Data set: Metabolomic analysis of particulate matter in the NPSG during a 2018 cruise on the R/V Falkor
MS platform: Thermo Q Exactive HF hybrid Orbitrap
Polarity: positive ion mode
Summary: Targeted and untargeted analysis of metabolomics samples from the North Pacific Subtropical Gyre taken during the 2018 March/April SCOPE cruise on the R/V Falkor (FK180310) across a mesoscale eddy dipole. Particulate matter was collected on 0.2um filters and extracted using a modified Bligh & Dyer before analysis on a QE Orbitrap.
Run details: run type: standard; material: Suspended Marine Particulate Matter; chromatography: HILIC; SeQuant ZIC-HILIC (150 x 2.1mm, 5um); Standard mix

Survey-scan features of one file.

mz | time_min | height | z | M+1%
138.066 | 8.57 | 4.8e4 | - | -
233.981 | 8.57 | 4.3e4 | - | -
225.038 | 8.57 | 4.2e4 | - | -
243.207 | 8.57 | 3.1e4 | - | -
245.139 | 8.59 | 5.2e4 | - | -
209.154 | 8.59 | 3.8e4 | - | -
83.038 | 8.61 | 7.8e4 | - | -
353.981 | 8.61 | 4.9e4 | - | -
74.531 | 8.61 | 4.6e4 | - | -
354.940 | 8.61 | 4.3e4 | - | -
278.212 | 8.61 | 4.1e4 | - | -
108.081 | 8.61 | 4.0e4 | - | -
151.148 | 8.61 | 3.6e4 | - | -
107.050 | 8.62 | 3.9e4 | - | -
220.118 | 8.64 | 5.2e4 | - | -
150.103 | 8.64 | 4.7e4 | - | -
103.055 | 8.64 | 4.7e4 | - | -
277.199 | 8.65 | 4.3e4 | - | -
85.065 | 8.65 | 4.2e4 | - | -
137.082 | 8.65 | 3.6e4 | - | -
327.130 | 8.67 | 6.1e4 | - | -
184.057 | 8.67 | 5.6e4 | - | -
172.097 | 8.67 | 5.4e4 | - | -
127.050 | 8.67 | 4.3e4 | - | -
148.097 | 8.67 | 4.2e4 | - | -
280.175 | 8.67 | 4.0e4 | - | -
130.098 | 8.67 | 3.9e4 | - | -
299.149 | 8.67 | 3.5e4 | - | -
370.963 | 8.67 | 3.4e4 | - | -
96.056 | 8.67 | 3.2e4 | - | -
137.079 | 8.68 | 7.8e4 | - | -
211.106 | 8.68 | 5.4e4 | - | -
317.111 | 8.68 | 5.1e4 | - | -
196.097 | 8.68 | 4.5e4 | - | -
225.148 | 8.68 | 4.4e4 | - | -
366.212 | 8.68 | 4.3e4 | - | -
284.295 | 8.68 | 4.2e4 | - | -
117.091 | 8.68 | 3.5e4 | - | -
143.118 | 8.70 | 1.1e5 | - | -
121.065 | 8.70 | 9.0e4 | - | -
